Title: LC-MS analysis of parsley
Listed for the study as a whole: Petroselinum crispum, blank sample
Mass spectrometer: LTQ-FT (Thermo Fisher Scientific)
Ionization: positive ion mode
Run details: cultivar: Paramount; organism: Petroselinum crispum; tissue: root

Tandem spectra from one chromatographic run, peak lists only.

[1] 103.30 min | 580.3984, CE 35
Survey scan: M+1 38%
vs (>60%) at m/z 561.5410 562.6757.
s (25-60%) at m/z 323.3571 521.4908 534.6438 535.6891 563.4051.
m (5-25%) at m/z 245.1323 248.1772 248.8975 267.2914 299.2577 343.4138 443.3586 464.4355 466.3826 484.5289 495.4030 518.5486 519.6266 524.6927 532.8318 533.5253 537.5722 543.5899 544.5212 547.8967 551.6035.

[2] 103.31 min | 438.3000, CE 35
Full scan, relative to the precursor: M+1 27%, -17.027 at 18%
vs (>60%) at m/z 407.2658.
w (<5%) at m/z 389.4206 405.3139 419.3616 420.4308.

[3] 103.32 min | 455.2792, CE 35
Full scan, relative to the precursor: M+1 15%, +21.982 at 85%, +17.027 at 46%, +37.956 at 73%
vs (>60%) at m/z 423.3629.
m (5-25%) at m/z 229.1116 391.3179 424.4017.
w (<5%) at m/z 285.1371 392.3445 437.3870.

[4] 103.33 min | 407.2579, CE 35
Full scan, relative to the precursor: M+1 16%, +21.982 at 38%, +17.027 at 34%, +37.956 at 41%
vs (>60%) at m/z 299.2884 389.3308.
s (25-60%) at m/z 229.0760 313.3000 379.4162.
m (5-25%) at m/z 159.1144 161.1313 163.2014 183.1533 199.1624 201.0252 211.0894 227.0186 241.1956 247.2350 249.2675 255.1855 271.2179 275.2407 285.2572 297.1911 309.2762 315.2941 323.2316 351.3904 361.3540 363.3111 371.3018.

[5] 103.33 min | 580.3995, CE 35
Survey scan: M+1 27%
vs (>60%) at m/z 561.5137 562.4121.
s (25-60%) at m/z 451.5397.
m (5-25%) at m/z 299.3450 323.3596 327.1904 365.1308 379.4319 391.4387 397.3314 407.3372 427.3383 440.2709 449.3685 467.3329 479.5852 495.4980 496.4941 497.5911 519.4622 520.7575 521.5951 523.4719 536.5032 544.4930 551.4195 552.6480 553.6313.

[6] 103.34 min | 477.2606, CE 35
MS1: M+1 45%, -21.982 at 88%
vs (>60%) at m/z 445.3325.
m (5-25%) at m/z 251.1490 313.1423 325.2495 449.3986 459.5042.
w (<5%) at m/z 279.0687 293.1266 417.4004 419.4037 433.4624 458.6693.

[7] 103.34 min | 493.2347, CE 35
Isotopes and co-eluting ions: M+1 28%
vs (>60%) at m/z 341.2381 475.4188.
s (25-60%) at m/z 309.0551 461.2339 474.4430.
m (5-25%) at m/z 267.1317 271.1951 277.2284 288.7151 291.3588 295.1006 335.0896 345.2646 349.3040 367.2195 377.2985 392.3838 394.9370 405.0435 409.3700 417.3402 419.4518 432.4059 433.4983 435.4403 447.4884 457.3224 476.4007.

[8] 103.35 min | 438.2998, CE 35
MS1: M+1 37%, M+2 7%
vs (>60%) at m/z 407.3223.
w (<5%) at m/z 389.4312 419.3339 420.3936.

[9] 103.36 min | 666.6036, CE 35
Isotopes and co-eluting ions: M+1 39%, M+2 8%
vs (>60%) at m/z 648.7004 649.7946.
s (25-60%) at m/z 551.1304 620.5097 630.5291 647.7408.
m (5-25%) at m/z 244.2463 252.2221 262.0637 324.3065 384.7661 401.3942 411.8851 423.4003 444.4294 472.3179 482.3597 506.6992 507.3447 511.9233 521.6814 592.5953 604.7563 606.2509 607.8697 610.2549 622.8858 638.4921.

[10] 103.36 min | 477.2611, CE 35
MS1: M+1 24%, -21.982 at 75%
vs (>60%) at m/z 445.3319.
m (5-25%) at m/z 251.1470 313.2364 325.2229 459.4793.
w (<5%) at m/z 279.1465 293.2021 407.3143 417.4120 419.3031 449.3932 458.7271.

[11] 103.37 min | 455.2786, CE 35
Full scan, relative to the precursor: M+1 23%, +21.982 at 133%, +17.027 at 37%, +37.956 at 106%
vs (>60%) at m/z 423.2797.
s (25-60%) at m/z 229.1870.
m (5-25%) at m/z 285.2271 424.3581 437.2871.
w (<5%) at m/z 159.1354 211.2419 257.2661 391.2942 392.3050 409.2933.

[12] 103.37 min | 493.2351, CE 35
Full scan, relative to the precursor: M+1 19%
vs (>60%) at m/z 341.2199 461.1969 475.4428.
s (25-60%) at m/z 419.3553 474.4166.
m (5-25%) at m/z 267.1050 295.0940 309.1658 321.2136 323.8402 325.2648 345.2595 377.3530 391.3139 393.2601 394.1359 397.3498 405.3473 431.4557 433.3773 434.4404 435.4501 442.8741 446.4236 447.4440 449.4563 465.1388 476.4767.

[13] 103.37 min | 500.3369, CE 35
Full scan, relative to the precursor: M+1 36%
vs (>60%) at m/z 229.1382 423.3674 455.1907.
s (25-60%) at m/z 305.1515.
m (5-25%) at m/z 159.1107 285.1772 331.3304 397.3075 398.2962 414.1326 422.3269 451.3056 456.3856 481.4613 482.1994.
w (<5%) at m/z 201.0247 226.7555 247.1801 284.1504 303.2993 369.0235 393.1173 405.4063 433.3523 437.5124 450.4369 468.2196 471.4875.

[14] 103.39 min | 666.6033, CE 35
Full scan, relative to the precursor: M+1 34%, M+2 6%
vs (>60%) at m/z 648.3458 649.7491.
s (25-60%) at m/z 356.2337 564.5929 633.5140.
m (5-25%) at m/z 338.2860 422.2673 443.4672 484.0920 491.5274 496.3805 503.0969 506.2236 520.3874 538.3383 548.5580 580.4319 582.8367 587.2208 591.9431 604.5874 608.3612 609.4898 621.5973 634.7131 638.7856 640.0449 650.4586.

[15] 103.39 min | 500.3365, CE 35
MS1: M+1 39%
vs (>60%) at m/z 305.2460.
m (5-25%) at m/z 275.3347 278.2318 316.2709 362.4055 389.2652 481.4988 482.4435 486.2964.
w (<5%) at m/z 246.0808 329.1640 339.3510 349.3228 355.3868 370.3100 372.0981 395.3009 424.3970 453.2430 457.7578 464.3442 471.7487 483.7987.

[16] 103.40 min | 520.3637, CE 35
vs (>60%) at m/z 501.4682 502.4371.
s (25-60%) at m/z 223.1745 460.6594 461.5511 462.3943 463.7657 473.5264 491.9987.
m (5-25%) at m/z 228.0085 267.8762 279.1316 302.3257 347.4138 375.7602 377.3824 381.1103 388.2502 406.4304 419.2383 431.3741 450.7957 459.2375 471.4699 477.0550 492.8162 503.4733 505.3245.

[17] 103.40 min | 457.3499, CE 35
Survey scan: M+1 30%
vs (>60%) at m/z 261.1690 424.2954.
s (25-60%) at m/z 425.3418 439.3799.
m (5-25%) at m/z 229.0980 230.1730 231.1957 236.9359 253.2154 262.2365 285.1399 286.2357 287.2297 325.0538 327.1028 347.3580 353.2764 369.3201 383.2536 389.4242 397.3479 401.3148 407.2115 410.7609 413.2448 421.3762 438.3260 440.3763.

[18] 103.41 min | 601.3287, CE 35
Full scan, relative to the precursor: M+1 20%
vs (>60%) at m/z 582.4337 583.4783.
s (25-60%) at m/z 508.5001 543.6585.
m (5-25%) at m/z 221.1798 222.1331 248.1737 288.3267 299.0864 323.8390 352.3386 387.2520 392.3239 420.4507 429.3809 431.2896 454.2142 471.3134 501.5842 520.4378 541.3622 551.1133 555.6058 556.6839 557.5576 564.5609 569.4437 573.2725.

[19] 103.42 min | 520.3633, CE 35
vs (>60%) at m/z 431.5074 461.4259 501.7746 502.6597.
s (25-60%) at m/z 503.5715.
m (5-25%) at m/z 191.8729 246.2528 248.0853 286.3486 298.6953 308.2390 311.3042 326.3235 335.2877 392.2617 405.2548 406.0689 427.0554 434.4218 440.1220 459.7253 462.5552 475.6844 476.7599 477.4655 484.8950 492.2769 505.5375.

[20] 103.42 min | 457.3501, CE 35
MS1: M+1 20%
vs (>60%) at m/z 261.1530 424.2685.
s (25-60%) at m/z 425.3472 439.3279.
m (5-25%) at m/z 207.1506 229.1295 230.2013 253.1829 262.2264 267.0501 269.0656 285.1809 286.2404 315.2598 325.1667 327.2614 369.3018 383.2684 393.2220 397.3236 399.3972 401.3985 407.3964 411.3973 421.3821 423.2587 438.3014 440.3035.

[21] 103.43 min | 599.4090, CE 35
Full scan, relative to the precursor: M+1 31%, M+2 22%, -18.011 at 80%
vs (>60%) at m/z 580.7254 581.5443.
s (25-60%) at m/z 371.2816.
m (5-25%) at m/z 213.2342 239.0360 263.1262 267.1677 391.4145 433.4677 442.2292 443.5184 444.4637 447.4801 469.8029 505.4041 511.4208 513.5910 521.6778 539.4948 541.4879 549.4560 552.3378 553.5944 555.6825 556.5812 563.1949 567.4752 582.4457.

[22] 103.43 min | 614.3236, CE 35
vs (>60%) at m/z 595.4958 596.5297 597.5517.
s (25-60%) at m/z 555.5462 567.6603.
m (5-25%) at m/z 307.1872 311.2284 335.2505 351.3261 383.2774 393.2457 423.2951 439.5018 449.1334 474.2783 509.7427 527.6865 553.5862 556.5893 568.4590 569.3344 570.5738 572.3863 581.7492 582.4520 583.4216 585.6454 586.5646.

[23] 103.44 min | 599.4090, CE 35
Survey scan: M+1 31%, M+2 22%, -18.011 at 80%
vs (>60%) at m/z 507.4850 581.5468.
s (25-60%) at m/z 582.5739.
m (5-25%) at m/z 203.1780 209.0972 221.1605 223.2833 237.2782 247.2230 275.2620 281.2485 287.2982 289.2268 299.2711 312.3374 345.4020 373.3553 377.3108 391.3729 419.4312 431.4663 441.4901 485.5370 508.5853 539.5385 543.6334 554.4070 563.6065.

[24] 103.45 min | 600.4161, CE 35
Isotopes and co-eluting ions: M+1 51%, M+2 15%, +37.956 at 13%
vs (>60%) at m/z 507.4154 581.5195.
m (5-25%) at m/z 207.2234 221.1296 233.1608 247.2257 281.3308 289.3306 303.1774 305.2128 311.2994 359.2405 364.4026 373.3813 377.3828 391.3716 401.4152 413.2502 419.3901 441.4702 443.3943 493.4568 525.5029 541.4405 543.5534 563.4940 571.5907 582.5254.

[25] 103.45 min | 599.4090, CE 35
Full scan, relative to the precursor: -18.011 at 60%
vs (>60%) at m/z 581.5121.
s (25-60%) at m/z 580.5410.
m (5-25%) at m/z 209.1166 221.0018 232.9967 345.2722 371.3198 375.3095 381.2755 429.3094 471.5015 498.9711 501.7941 507.4077 531.4391 539.3072 540.5374 541.4494 543.5528 549.5694 555.5284 556.6965 562.7650 563.5511 567.3952 568.5808 569.5267 571.5756.

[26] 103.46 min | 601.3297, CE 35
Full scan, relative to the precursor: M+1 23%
vs (>60%) at m/z 508.5494 582.5750.
s (25-60%) at m/z 352.3908 520.4959 583.5742.
m (5-25%) at m/z 221.1757 237.1903 247.3101 255.1761 259.1827 286.1818 287.2661 289.2151 299.1260 325.2725 419.1584 420.3948 463.2750 475.3612 490.4659 507.4944 515.3793 541.5844 543.6257 557.5373 564.5476 581.9383 585.4737.

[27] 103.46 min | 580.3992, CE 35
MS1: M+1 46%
vs (>60%) at m/z 562.5113 563.4171.
s (25-60%) at m/z 365.4324 467.3715 493.3295 503.4195 521.5557 523.3508.
m (5-25%) at m/z 221.1986 224.1105 238.2257 258.0518 323.3575 354.9960 367.0823 399.3275 412.2219 425.3635 447.4186 462.9044 494.0284 495.4622 507.4910 517.5888 525.5241 535.5682 537.2066 564.6212.

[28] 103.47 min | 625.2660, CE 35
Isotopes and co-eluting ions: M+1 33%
vs (>60%) at m/z 538.3810 607.4353.
s (25-60%) at m/z 565.4113 581.4356.
m (5-25%) at m/z 373.3090 391.0906 521.3763 537.4315 566.4227 575.4684 606.6953.
w (<5%) at m/z 390.3094 414.2191 493.5712 503.3636 547.3918 557.2946 589.1829 593.4901.

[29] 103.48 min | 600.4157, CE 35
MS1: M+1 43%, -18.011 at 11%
vs (>60%) at m/z 508.5167 520.4119 582.5245 583.4952.
s (25-60%) at m/z 221.2548 352.3542 507.7060.
m (5-25%) at m/z 209.1766 222.2232 225.2385 237.2886 287.3175 299.3502 303.2435 313.2803 325.3002 364.3507 365.2664 374.3030 378.3786 441.5380 442.3912 463.5599 490.5580 541.4763 543.5337 551.1708 564.4276.

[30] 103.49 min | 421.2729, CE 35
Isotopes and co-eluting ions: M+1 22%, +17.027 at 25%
vs (>60%) at m/z 389.3023 393.3460.
s (25-60%) at m/z 269.2641 361.3886.
m (5-25%) at m/z 235.2415 237.1949 249.2241 263.2599 267.1906 273.2484 277.2393 291.3187 295.1575 333.3599 343.3880 347.3817 365.4035 371.3125 375.4541 403.3309.
w (<5%) at m/z 207.2125 251.1959 279.3022 305.3045 319.2175 323.3076 363.4025 402.3758.

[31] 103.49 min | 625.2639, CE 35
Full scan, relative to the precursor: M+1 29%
vs (>60%) at m/z 538.4129 607.3983.
s (25-60%) at m/z 565.3799 581.3637.
m (5-25%) at m/z 373.3874 391.0795 521.4036 537.5654 566.3810 606.5992.
w (<5%) at m/z 297.3360 493.3746 494.3211 503.4509 523.4910 547.4570 557.4709 575.4631 579.5014 593.4500 597.4985.

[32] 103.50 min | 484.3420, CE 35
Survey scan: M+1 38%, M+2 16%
vs (>60%) at m/z 421.2058.
s (25-60%) at m/z 466.3049.
m (5-25%) at m/z 283.2049 296.3344 312.2892 346.2633 357.1880 367.2890 372.3445 384.4659 386.1611 393.1348 395.1089 426.5008 437.3464 438.5284 443.0000 450.2999 452.3327 453.4380 465.4246.
w (<5%) at m/z 278.3166 396.2818 412.9957 423.5045 443.8972 457.7780 460.8398.

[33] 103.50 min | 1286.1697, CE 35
vs (>60%) at m/z 667.8290 818.0736 920.8478 995.5895 1198.5327 1214.6334 1242.4487.
s (25-60%) at m/z 635.2783 677.5142 688.5366 873.0697 1030.1599 1123.7567 1206.0120 1270.5634.
m (5-25%) at m/z 1002.8710 1128.6348 1199.3811 1226.8364 1240.5690.

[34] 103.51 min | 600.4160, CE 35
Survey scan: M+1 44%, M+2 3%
vs (>60%) at m/z 508.4816 520.3426 582.5353.
s (25-60%) at m/z 221.2014 352.2526 507.5008 583.4748.
m (5-25%) at m/z 207.1994 222.2149 237.1248 247.2437 274.2996 286.2075 287.3128 299.3384 313.3748 325.3483 353.3339 378.4253 392.3584 402.3388 463.3282 481.3965 490.0510 502.1031 509.5850 543.6223 564.4555.

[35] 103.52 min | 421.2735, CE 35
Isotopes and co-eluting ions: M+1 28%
vs (>60%) at m/z 389.3163 393.3517.
s (25-60%) at m/z 269.1615 361.2870.
m (5-25%) at m/z 237.2309 249.2307 263.1635 267.2985 277.0964 291.2071 295.2519 305.2913 347.3435 371.3636 375.3930 403.3367.
w (<5%) at m/z 207.0724 209.1854 213.2330 235.2589 245.2515 247.2447 261.1499 273.2597 287.1857 309.3215 323.2602 365.2976.

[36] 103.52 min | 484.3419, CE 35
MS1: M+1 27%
vs (>60%) at m/z 421.2220.
m (5-25%) at m/z 393.4323.
w (<5%) at m/z 465.5365 466.4768.

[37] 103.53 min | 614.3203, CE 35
vs (>60%) at m/z 567.5659 595.4883 597.5748.
s (25-60%) at m/z 555.4691 568.6237 569.5531 579.5395 596.5609.
m (5-25%) at m/z 232.7761 253.2637 295.0724 351.2930 369.2419 372.2396 386.6716 413.0842 425.3668 447.3052 449.4942 497.2362 499.4250 525.4620 539.4147 540.5753 551.4431 553.4673 571.5435 583.1304.

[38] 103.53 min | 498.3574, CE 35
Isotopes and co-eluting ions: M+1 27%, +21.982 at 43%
vs (>60%) at m/z 439.4146 457.1631 479.3596 480.3604.
s (25-60%) at m/z 244.9211 353.3128 367.0684 398.1391 438.1385 453.5481 461.4163 468.0556 469.8299 470.5560 471.2937 483.6654.
m (5-25%) at m/z 200.1319 234.0681 246.1725 288.0641 315.7864 318.3469 322.1248 329.3724 409.4400 414.7934 421.3419 451.5105.

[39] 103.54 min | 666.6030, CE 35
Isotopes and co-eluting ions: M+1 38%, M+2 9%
vs (>60%) at m/z 648.8212 649.7679 650.6353.
s (25-60%) at m/z 443.5430 448.4371 485.9484 579.8275 607.2855 609.7972 611.4494 636.6989.
m (5-25%) at m/z 387.1919 390.3030 409.1659 427.5246 469.3574 537.7390 558.3805 565.3326 571.5183 605.8901 610.3997 619.7031 621.4474 622.5644 631.4118 643.1833 651.7734.

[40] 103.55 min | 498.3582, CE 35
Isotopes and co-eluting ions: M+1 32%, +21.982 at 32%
vs (>60%) at m/z 480.3922.
s (25-60%) at m/z 298.7612 470.4718 479.6745.
m (5-25%) at m/z 161.1226 172.1273 246.1515 259.1410 274.7440 283.8991 288.1058 327.2688 328.3919 353.3561 357.3404 372.3759 387.4091 393.4214 399.4203 401.4262 413.7829 423.3904 451.4453 452.4108 455.3788 466.3357 471.3531 481.5213.

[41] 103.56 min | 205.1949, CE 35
vs (>60%) at m/z 149.0356.
s (25-60%) at m/z 135.0674.
m (5-25%) at m/z 94.9870 107.0545 109.0279 121.1161 123.1192 163.1144.
w (<5%) at m/z 81.1053 93.0146.

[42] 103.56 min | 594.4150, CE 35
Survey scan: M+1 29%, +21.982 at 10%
vs (>60%) at m/z 575.7524 576.7542.
s (25-60%) at m/z 533.6467.
m (5-25%) at m/z 312.9686 330.2922 379.2577 389.4713 447.3920 469.4359 475.3700 477.3104 492.4888 493.8361 505.7198 519.6219 520.4244 521.4654 534.3779 535.4879 547.5543 549.5124 557.4244 563.4094 566.6265.
w (<5%) at m/z 221.2304 332.3729 391.3962 559.5933.

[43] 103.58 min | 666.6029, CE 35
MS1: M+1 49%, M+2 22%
vs (>60%) at m/z 649.7038.
s (25-60%) at m/z 311.3039 337.4072 421.4058 555.6113 579.5698 589.5665 607.3747 635.4513 648.8312 650.6496.
m (5-25%) at m/z 336.7058 394.9706 443.2811 483.3740 485.4015 493.5516 505.2005 510.6649 515.4894 527.4090 565.2184 583.3924 612.7347 623.4939 625.4252 631.3189 639.8090.

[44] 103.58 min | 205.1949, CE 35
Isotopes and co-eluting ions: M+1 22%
vs (>60%) at m/z 149.0355.
s (25-60%) at m/z 135.0717.
m (5-25%) at m/z 94.9886 109.1015 121.1057 123.0852 163.1716.
w (<5%) at m/z 81.0336 107.0704 177.1035.

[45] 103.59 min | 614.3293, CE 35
vs (>60%) at m/z 595.5801.
s (25-60%) at m/z 555.0372 567.4612 570.6988 596.5751 597.7147.
m (5-25%) at m/z 249.1135 282.2480 283.8801 367.3641 387.2560 391.2791 443.6545 457.4967 459.4763 473.4388 479.0307 499.3467 503.4327 511.0943 525.4453 553.3932 564.6909 568.5665 569.7194 579.4832 585.7664 586.7078.

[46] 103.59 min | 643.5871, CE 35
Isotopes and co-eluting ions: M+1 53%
vs (>60%) at m/z 585.6422 625.6304.
s (25-60%) at m/z 597.6202 598.8500 624.8147.
m (5-25%) at m/z 311.3616 323.2330 383.2775 392.2697 397.4246 449.3335 478.8053 481.4930 537.5488 539.4330 541.6033 555.4988 560.5711 569.0535 570.6982 581.6313 582.5170 583.4781 599.7346 606.6837 611.5585 612.6968 626.6822.

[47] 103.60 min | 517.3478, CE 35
vs (>60%) at m/z 499.5424.
s (25-60%) at m/z 459.2753 471.2984 498.5882.
m (5-25%) at m/z 153.2022 179.0849 192.9817 197.2182 221.1003 225.2115 275.1550 307.3223 318.9860 334.9674 349.3392 363.4384 373.4213 380.3210 389.2524 417.3917 443.7432 457.4243 469.7176 474.9393 481.3318 489.5421 501.7349.
w (<5%) at m/z 418.1566.

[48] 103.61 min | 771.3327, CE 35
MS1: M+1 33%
vs (>60%) at m/z 685.4098 739.4595.
s (25-60%) at m/z 653.3681 753.6470.
m (5-25%) at m/z 591.3293 605.2728 606.8521 609.3491 635.3406 686.3231 709.3899 710.1541 713.5707 721.5323 727.6152 752.7686.
w (<5%) at m/z 391.3377 459.5360 523.4240 618.2197 655.5186 657.2930 691.3067 696.7733 725.5377 735.4040 741.5784 743.5937.

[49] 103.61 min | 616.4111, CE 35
vs (>60%) at m/z 523.3633 597.5076 598.6085.
s (25-60%) at m/z 557.5334 599.5869.
m (5-25%) at m/z 221.0890 233.1415 285.2609 286.2897 299.2386 311.2060 351.3624 353.3776 389.4526 391.2644 442.0480 469.3761 487.6521 505.3272 513.5466 527.5671 529.5935 553.5334 554.6744 555.6026 567.4253 579.6929 587.5662.

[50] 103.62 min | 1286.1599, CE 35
vs (>60%) at m/z 1267.4495 1268.2281.
s (25-60%) at m/z 403.0156 539.1830 726.7166 843.7200 859.7435 985.8308 1056.4011 1197.1274 1211.7836 1251.8208 1270.9944.
m (5-25%) at m/z 421.4095 575.6517 684.9318 719.8456 869.8533 943.0461 955.5175 984.2607 1087.2214 1123.9288 1139.5525 1185.1711 1198.5281 1209.8365 1226.3517.

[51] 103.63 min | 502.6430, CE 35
vs (>60%) at m/z 305.1738 488.5802.
s (25-60%) at m/z 306.2838 307.2091 484.4732.
m (5-25%) at m/z 155.0150 221.2289 290.2148 292.3477 322.2433 326.4039 333.3009 349.3735 367.9778 368.8226 371.2817 378.1420 401.1654 405.2925 417.3358 418.2304 442.3480 445.3828 446.4109 459.0840 469.4568 475.5124 487.3133.
